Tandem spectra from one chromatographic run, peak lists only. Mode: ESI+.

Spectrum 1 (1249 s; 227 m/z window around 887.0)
299.062:100 73.047:93 167.056:86 239.095:78 91.063:75 225.043:60 359.028:59 149.045:48 198.974:40 285.010:38 128.954:28 300.062:26 95.090:24 355.070:23 344.976:22 771.515:22 360.029:19 81.077:19 109.101:17 71.086:17 301.059:16 164.930:15 429.089:15 221.084:15 240.095:14 83.093:14 793.492:13 85.108:13 503.108:13 361.026:12 237.079:12 880.833:11 195.003:11 97.105:11 281.051:11 184.073:10

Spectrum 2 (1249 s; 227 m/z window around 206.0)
100.116:100 107.050:29 78.999:26 62.982:20 95.054:18 55.055:18 98.988:14 83.093:9 79.059:9 53.039:8 91.059:8 105.046:8 101.118:6 51.023:6 149.060:6 65.039:6 59.049:6 57.070:6 50.016:5 67.054:5 111.021:5 77.041:5 55.018:5 81.077:4 95.090:4 149.023:4 69.070:4 100.079:4 181.086:3 105.071:3 142.967:3 164.921:3 53.003:3 111.044:3 105.035:3 62.929:3

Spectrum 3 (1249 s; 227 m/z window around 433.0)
107.050:100 149.060:46 167.070:34 419.352:25 55.055:19 100.116:16 57.070:13 163.112:11 108.054:7 98.988:7 420.355:7 83.093:6 121.065:5 71.086:5 150.063:4 210.149:4 168.074:4 147.080:3 182.154:3 111.044:3 205.123:3 85.108:3 219.174:2 67.054:2 82.073:2 81.077:2 100.079:2 83.057:2 69.070:2 62.982:2 227.175:2 343.307:2 95.090:2 91.059:1 164.115:1 79.059:1

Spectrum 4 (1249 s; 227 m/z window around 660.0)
107.050:100 553.459:64 167.070:55 419.352:49 149.060:44 100.116:37 554.463:25 57.070:23 577.519:19 182.154:19 163.112:16 420.355:15 210.149:12 55.055:9 209.165:8 475.415:8 83.093:8 578.522:7 108.054:7 71.086:7 81.077:7 95.090:7 121.065:6 69.070:6 67.054:5 168.074:5 555.466:5 219.175:5 128.071:4 111.044:4 150.063:4 205.122:3 128.954:3 147.080:3 109.101:3 85.108:3

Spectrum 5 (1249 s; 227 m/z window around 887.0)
299.062:100 73.047:99 167.056:93 239.095:85 91.063:80 225.043:61 359.029:58 149.045:46 285.010:41 198.974:37 95.090:28 300.062:26 128.954:25 344.976:22 355.070:22 81.077:21 71.086:19 360.029:18 109.101:18 771.515:17 301.059:16 221.084:15 240.095:15 164.930:14 83.093:14 85.108:14 429.089:14 361.026:12 184.074:12 97.105:11 237.079:11 281.051:11 226.043:11 195.003:10 286.010:10 503.108:9

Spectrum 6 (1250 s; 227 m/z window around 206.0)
100.116:100 78.999:28 107.050:24 62.982:22 55.055:18 95.053:16 98.988:14 83.093:10 53.039:9 91.059:8 79.059:8 59.049:7 105.046:7 101.118:7 57.070:6 81.077:6 51.023:5 149.023:5 67.054:5 77.041:5 149.060:5 65.039:5 50.016:5 181.086:5 69.070:5 111.021:4 95.090:4 100.079:4 55.018:4 62.929:3 59.061:3 142.967:3 111.044:3 93.074:3 105.071:3 107.087:3

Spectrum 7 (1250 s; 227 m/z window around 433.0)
107.050:100 149.060:43 167.070:31 419.352:24 55.055:21 100.116:17 57.070:12 163.112:11 98.988:8 420.355:7 108.054:7 83.093:6 121.065:5 71.086:4 150.063:4 210.149:4 147.080:4 182.154:4 111.044:3 168.074:3 205.122:2 82.073:2 85.108:2 219.174:2 81.077:2 100.079:2 67.054:2 83.057:2 69.070:2 227.175:2 343.307:2 95.090:2 91.059:2 79.059:1 164.115:1 62.982:1

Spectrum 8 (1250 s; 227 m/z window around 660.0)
107.050:100 553.459:69 167.070:54 419.352:50 149.060:42 100.115:40 554.462:27 57.070:23 182.154:20 577.519:18 163.112:16 420.355:16 210.149:14 83.093:9 475.414:9 55.055:9 209.165:8 108.054:8 71.086:8 578.522:8 95.090:7 69.070:6 81.077:6 121.065:6 555.466:5 67.054:5 219.174:5 168.074:5 111.044:5 128.071:4 128.954:4 150.063:4 205.122:4 62.982:4 476.418:3 147.081:3

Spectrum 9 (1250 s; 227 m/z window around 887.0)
299.062:100 167.056:92 73.047:90 91.063:82 239.095:81 359.028:61 225.043:60 149.045:44 285.010:39 198.974:33 128.954:30 300.062:25 95.090:25 355.070:23 344.976:22 360.029:18 771.515:18 81.077:17 109.101:16 71.086:16 429.089:16 240.095:16 301.059:15 221.084:15 164.930:14 83.093:14 85.108:13 361.026:12 503.108:12 793.491:12 237.079:11 880.833:11 579.535:11 184.073:10 226.043:10 97.105:10

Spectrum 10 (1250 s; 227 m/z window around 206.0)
100.116:100 78.999:28 107.050:25 62.982:23 55.055:20 95.053:17 98.988:14 83.093:9 79.059:8 59.049:8 91.059:8 65.039:7 53.039:6 57.070:6 105.046:6 51.023:6 67.054:6 81.077:6 77.041:6 149.060:5 101.118:5 181.086:5 111.021:5 50.016:5 69.070:5 95.090:4 55.018:4 100.079:4 149.023:4 164.921:4 142.967:3 111.044:3 93.074:3 105.035:3 123.080:3 53.003:3

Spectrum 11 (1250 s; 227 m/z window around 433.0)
107.050:100 149.060:46 167.070:33 419.352:24 55.055:24 100.116:20 57.070:14 163.112:12 98.988:9 108.054:8 83.093:8 420.355:7 121.065:5 210.149:5 71.086:5 150.063:4 182.154:4 147.080:4 111.044:3 82.073:3 168.074:3 219.174:3 100.079:3 205.122:3 83.057:2 67.054:2 81.077:2 85.108:2 227.175:2 343.307:2 69.070:2 95.090:2 62.982:2 79.059:2 93.074:2 164.115:1

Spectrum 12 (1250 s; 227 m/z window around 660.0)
107.050:100 553.459:73 167.070:52 419.352:45 100.115:45 149.060:43 554.462:28 57.070:24 182.154:23 163.112:17 577.519:16 210.149:16 420.355:14 83.093:11 55.055:10 209.165:9 475.414:8 108.054:8 71.086:8 69.070:7 95.090:7 81.077:7 578.523:7 121.065:6 555.466:6 67.054:6 128.071:6 168.074:5 111.044:5 219.174:5 128.953:5 150.063:4 109.101:4 62.982:4 147.080:4 327.078:3

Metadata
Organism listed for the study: Air samples (PM2.5)
Mass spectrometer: Q Exactive HF-X
Preparation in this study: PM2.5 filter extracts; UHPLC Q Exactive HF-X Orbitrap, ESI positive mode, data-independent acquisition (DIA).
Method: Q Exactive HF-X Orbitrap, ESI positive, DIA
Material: PM2.5 air sample
Setting: ambient air, Maldives
Study: MCOH LC-Orbitrap HRMS ESI+ POC Dataset
